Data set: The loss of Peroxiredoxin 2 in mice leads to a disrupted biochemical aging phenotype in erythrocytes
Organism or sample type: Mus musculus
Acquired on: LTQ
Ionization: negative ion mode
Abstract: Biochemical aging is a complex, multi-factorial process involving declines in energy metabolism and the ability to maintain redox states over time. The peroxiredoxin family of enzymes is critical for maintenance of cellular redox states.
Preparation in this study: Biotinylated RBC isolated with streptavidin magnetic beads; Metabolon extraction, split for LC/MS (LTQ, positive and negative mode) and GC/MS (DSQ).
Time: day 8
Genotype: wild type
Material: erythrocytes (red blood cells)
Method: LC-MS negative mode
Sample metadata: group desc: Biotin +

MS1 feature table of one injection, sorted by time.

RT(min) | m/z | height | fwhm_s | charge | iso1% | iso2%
5.32 | 381.1 | 7.8e3 | 4 | - | - | -
5.32 | 583.6 | 4.0e3 | 4 | - | - | -
5.32 | 223.2 | 4.0e3 | 3 | - | - | -
5.32 | 651.5 | 3.4e3 | 2 | - | - | -
5.32 | 479.5 | 3.2e3 | 2 | - | - | -
5.32 | 484.2 | 2.6e3 | 3 | - | - | -
5.33 | 364.1 | 1.1e4 | 2 | - | - | -
5.33 | 391.2 | 5.8e3 | 6 | - | - | -
5.33 | 639.5 | 3.4e3 | 2 | - | - | -
5.33 | 206.4 | 3.3e3 | 2 | - | - | -
5.33 | 635.8 | 3.2e3 | 3 | - | - | -
5.34 | 365.2 | 7.3e3 | 3 | - | - | -
5.34 | 658.7 | 3.7e3 | 3 | - | - | -
5.34 | 641.6 | 2.7e3 | 2 | - | - | -
5.34 | 375.3 | 1.1e4 | 4 | - | - | -
5.34 | 588.5 | 1.1e4 | 3 | - | - | -
5.34 | 374.2 | 1.0e4 | 2 | - | - | -
5.34 | 472.2 | 1.0e4 | 2 | - | - | -
5.34 | 719.9 | 9.9e3 | 1 | - | - | -
5.34 | 412.4 | 9.9e3 | 4 | - | - | -
5.34 | 152.2 | 9.0e3 | 10 | - | - | -
5.34 | 209.2 | 7.8e3 | 4 | - | - | -
5.34 | 573.6 | 7.1e3 | 2 | - | - | -
5.34 | 350.3 | 7.1e3 | 2 | - | - | -
5.34 | 465.3 | 6.9e3 | 7 | - | - | -
5.34 | 244.3 | 6.9e3 | 3 | - | - | -
5.34 | 537.2 | 6.3e3 | 5 | - | - | -
5.34 | 197.2 | 5.8e3 | 10 | - | - | -
5.34 | 525.5 | 5.2e3 | 3 | - | - | -
5.34 | 607.6 | 4.8e3 | 3 | - | - | -
5.34 | 394.2 | 4.5e3 | 3 | - | - | -
5.34 | 595.7 | 3.6e3 | 4 | - | - | -
5.35 | 337.4 | 1.3e4 | 2 | - | - | -
5.35 | 600.1 | 1.2e4 | 2 | - | - | -
5.35 | 787.9 | 9.2e3 | 2 | - | - | -
5.35 | 524.3 | 9.0e3 | 4 | - | - | -
5.35 | 623.2 | 8.8e3 | 2 | - | - | -
5.35 | 268.5 | 8.2e3 | 5 | - | - | -
5.35 | 141.1 | 8.1e3 | 3 | - | - | -
5.35 | 555.5 | 7.6e3 | 3 | - | - | -
5.35 | 498.4 | 7.0e3 | 4 | - | - | -
5.35 | 502.3 | 7.0e3 | 5 | - | - | -
5.35 | 530.4 | 6.9e3 | 2 | - | - | -
5.35 | 180.2 | 6.3e3 | 2 | - | - | -
5.35 | 538.1 | 5.9e3 | 2 | - | - | -
5.35 | 529.4 | 5.9e3 | 8 | - | - | -
5.35 | 576.1 | 5.8e3 | 2 | - | - | -
5.35 | 264.4 | 5.2e3 | 4 | - | - | -
5.35 | 130.2 | 5.2e3 | 2 | - | - | -
5.35 | 668.5 | 4.1e3 | 8 | - | - | -
5.35 | 724.6 | 2.8e3 | 8 | - | - | -
5.36 | 466.1 | 1.2e4 | 2 | - | - | -
5.36 | 286.3 | 1.1e4 | 3 | - | - | -
5.36 | 295.3 | 1.1e4 | 8 | - | - | -
5.36 | 177.1 | 9.6e3 | 2 | - | - | -
5.36 | 376.3 | 8.8e3 | 2 | - | - | -
5.36 | 438.4 | 8.3e3 | 5 | - | - | -
5.36 | 536.7 | 8.1e3 | 3 | - | - | -
5.36 | 231.2 | 7.7e3 | 3 | - | - | -
5.36 | 415.5 | 7.6e3 | 2 | - | - | -
5.36 | 366.2 | 7.5e3 | 4 | - | - | -
5.36 | 147.1 | 7.2e3 | 2 | - | - | -
5.36 | 533.1 | 6.9e3 | 6 | - | - | -
5.36 | 650.5 | 6.0e3 | 3 | - | - | -
5.36 | 458.2 | 5.9e3 | 3 | - | - | -
5.36 | 854.5 | 5.3e3 | 2 | - | - | -
5.36 | 809.5 | 4.7e3 | 4 | - | - | -
5.36 | 522.3 | 4.4e3 | 4 | - | - | -
5.36 | 570.6 | 4.1e3 | 4 | - | - | -
5.36 | 480.0 | 1.2e4 | 3 | - | - | -
5.36 | 380.2 | 1.2e4 | 3 | - | - | -
5.36 | 497.4 | 1.1e4 | 2 | - | - | -
5.36 | 217.1 | 1.1e4 | 3 | 1 | 22 | -
5.36 | 182.2 | 1.1e4 | 2 | - | - | -
5.36 | 435.3 | 8.9e3 | 3 | - | - | -
5.36 | 901.6 | 4.7e3 | 3 | - | - | -
5.36 | 572.9 | 4.7e3 | 2 | - | - | -
5.36 | 660.3 | 4.3e3 | 4 | - | - | -
5.36 | 680.6 | 4.3e3 | 3 | - | - | -
5.36 | 612.0 | 4.0e3 | 3 | - | - | -
5.36 | 531.9 | 3.3e3 | 3 | - | - | -
5.36 | 100.1 | 2.9e3 | 6 | - | - | -
5.36 | 644.6 | 2.4e3 | 2 | - | - | -
5.37 | 427.3 | 9.8e3 | 3 | - | - | -
5.37 | 294.2 | 9.2e3 | 5 | - | - | -
5.37 | 368.4 | 8.6e3 | 2 | - | - | -
5.37 | 653.4 | 8.4e3 | 1 | - | - | -
5.37 | 495.5 | 7.1e3 | 2 | - | - | -
5.37 | 266.4 | 6.2e3 | 3 | - | - | -
5.37 | 696.3 | 4.9e3 | 6 | - | - | -
5.37 | 794.6 | 3.7e3 | 4 | - | - | -
5.37 | 392.6 | 7.7e3 | 6 | - | - | -
5.37 | 362.3 | 6.9e3 | 4 | - | - | -
5.37 | 416.3 | 5.6e3 | 6 | - | - | -
5.37 | 587.6 | 3.0e3 | 2 | - | - | -
5.38 | 265.3 | 1.1e4 | 2 | - | - | -
5.38 | 521.3 | 7.8e3 | 4 | - | - | -
5.38 | 413.2 | 6.8e3 | 3 | - | - | -
5.38 | 232.1 | 6.8e3 | 2 | - | - | -
5.38 | 845.0 | 6.7e3 | 2 | - | - | -
5.38 | 656.5 | 6.1e3 | 2 | - | - | -
5.38 | 401.1 | 6.0e3 | 2 | - | - | -
5.38 | 885.9 | 4.4e3 | 9 | - | - | -
5.38 | 565.5 | 4.3e3 | 5 | - | - | -
5.38 | 867.8 | 3.4e3 | 2 | - | - | -
5.38 | 208.3 | 2.7e3 | 3 | - | - | -
5.38 | 675.5 | 2.5e3 | 2 | - | - | -
5.39 | 420.3 | 1.2e4 | 7 | - | - | -
5.39 | 859.7 | 9.5e3 | 2 | - | - | -
5.39 | 335.4 | 6.5e3 | 2 | - | - | -
5.39 | 596.4 | 4.9e3 | 6 | - | - | -
5.39 | 547.2 | 4.9e3 | 3 | - | - | -
5.39 | 667.4 | 3.8e3 | 5 | - | - | -
5.39 | 709.5 | 3.3e3 | 4 | - | - | -
5.39 | 758.5 | 3.2e3 | 5 | - | - | -
5.39 | 486.5 | 3.2e3 | 5 | - | - | -
5.39 | 203.2 | 3.1e3 | 5 | - | - | -
5.39 | 540.4 | 2.7e3 | 6 | - | - | -
5.39 | 704.4 | 2.6e3 | 4 | - | - | -
5.39 | 551.4 | 2.3e3 | 3 | - | - | -
5.39 | 456.7 | 1.1e4 | 6 | - | - | -
5.39 | 487.3 | 1.1e4 | 2 | - | - | -
5.39 | 323.3 | 9.9e3 | 4 | - | - | -
5.39 | 336.4 | 3.2e3 | 5 | - | - | -
5.39 | 140.4 | 3.0e3 | 2 | - | - | -
5.39 | 731.3 | 2.7e3 | 5 | - | - | -
5.39 | 682.5 | 2.4e3 | 4 | - | - | -
5.40 | 619.4 | 1.1e4 | 2 | - | - | -
5.40 | 527.3 | 9.8e3 | 2 | - | - | -
5.40 | 453.4 | 9.2e3 | 3 | - | - | -
5.40 | 454.4 | 8.2e3 | 1 | - | - | -
5.40 | 442.8 | 7.1e3 | 2 | - | - | -
5.40 | 419.2 | 6.5e3 | 2 | - | - | -
5.40 | 662.7 | 5.1e3 | 3 | - | - | -
5.40 | 334.3 | 4.0e3 | 2 | - | - | -
5.40 | 689.5 | 3.3e3 | 3 | - | - | -
5.40 | 193.2 | 3.2e3 | 3 | - | - | -
5.40 | 615.7 | 2.6e3 | 3 | - | - | -
5.40 | 572.3 | 2.5e3 | 2 | - | - | -
5.40 | 393.4 | 8.8e3 | 3 | - | - | -
5.40 | 845.5 | 8.7e3 | 3 | - | - | -
5.40 | 374.8 | 8.2e3 | 3 | - | - | -
5.40 | 663.6 | 6.7e3 | 6 | - | - | -
5.40 | 664.7 | 6.5e3 | 7 | - | - | -
5.40 | 460.4 | 6.5e3 | 3 | - | - | -
5.40 | 258.5 | 6.1e3 | 2 | - | - | -
5.40 | 466.8 | 5.5e3 | 3 | - | - | -
5.40 | 566.5 | 5.3e3 | 4 | - | - | -
5.40 | 531.3 | 4.9e3 | 3 | - | - | -
5.40 | 703.4 | 4.5e3 | 2 | - | - | -
5.40 | 160.2 | 3.7e3 | 5 | - | - | -
5.40 | 821.1 | 3.4e3 | 5 | - | - | -
5.40 | 931.1 | 1.8e3 | 3 | - | - | -
5.41 | 465.2 | 1.1e4 | 2 | - | - | -
5.41 | 306.3 | 9.5e3 | 3 | - | - | -
5.41 | 466.3 | 8.7e3 | 3 | - | - | -
5.41 | 637.3 | 7.7e3 | 4 | - | - | -
5.41 | 870.8 | 7.5e3 | 4 | - | - | -
5.41 | 287.1 | 7.4e3 | 2 | - | - | -
5.41 | 389.0 | 7.4e3 | 3 | - | - | -
5.41 | 694.4 | 6.3e3 | 10 | - | - | -
5.41 | 869.5 | 5.8e3 | 4 | - | - | -
5.41 | 668.0 | 5.4e3 | 4 | - | - | -
5.41 | 671.4 | 3.0e3 | 3 | - | - | -
5.41 | 669.6 | 2.5e3 | 3 | - | - | -
5.41 | 563.6 | 2.4e3 | 1 | - | - | -
5.42 | 235.3 | 7.5e3 | 2 | - | - | -
5.42 | 114.2 | 6.8e3 | 2 | - | - | -
5.42 | 383.0 | 6.7e3 | 4 | - | - | -
5.42 | 125.2 | 6.2e3 | 7 | - | - | -
5.42 | 334.7 | 6.1e3 | 3 | - | - | -
5.42 | 715.7 | 5.5e3 | 7 | - | - | -
5.42 | 390.3 | 4.8e3 | 6 | - | - | -
5.42 | 148.3 | 4.7e3 | 5 | - | - | -
5.42 | 738.5 | 4.4e3 | 5 | - | - | -
5.42 | 683.4 | 3.7e3 | 4 | - | - | -
5.42 | 836.5 | 3.1e3 | 3 | - | - | -
5.42 | 556.2 | 2.2e3 | 2 | - | - | -
5.42 | 286.6 | 8.6e3 | 2 | - | - | -
5.42 | 428.5 | 7.7e3 | 3 | - | - | -
5.42 | 601.4 | 6.8e3 | 4 | - | - | -
5.42 | 737.4 | 5.5e3 | 11 | - | - | -
5.42 | 458.4 | 5.5e3 | 4 | - | - | -
5.42 | 651.8 | 5.0e3 | 3 | - | - | -
5.42 | 452.5 | 4.8e3 | 5 | - | - | -
5.42 | 570.2 | 4.6e3 | 6 | - | - | -
5.42 | 312.2 | 4.6e3 | 3 | - | - | -
5.42 | 308.4 | 4.2e3 | 4 | - | - | -
5.42 | 262.4 | 4.0e3 | 5 | - | - | -
5.42 | 604.3 | 3.1e3 | 3 | - | - | -
5.42 | 246.3 | 2.8e3 | 8 | - | - | -
5.43 | 546.3 | 9.7e3 | 2 | - | - | -
5.43 | 198.1 | 8.7e3 | 2 | - | - | -
5.43 | 431.4 | 8.0e3 | 7 | - | - | -
5.43 | 500.4 | 7.8e3 | 3 | - | - | -
5.43 | 358.4 | 7.4e3 | 10 | - | - | -
5.43 | 707.9 | 7.2e3 | 2 | - | - | -
5.43 | 602.2 | 5.8e3 | 3 | - | - | -
5.43 | 611.5 | 5.7e3 | 4 | 1 | 62 | -
5.43 | 670.4 | 5.5e3 | 6 | - | - | -
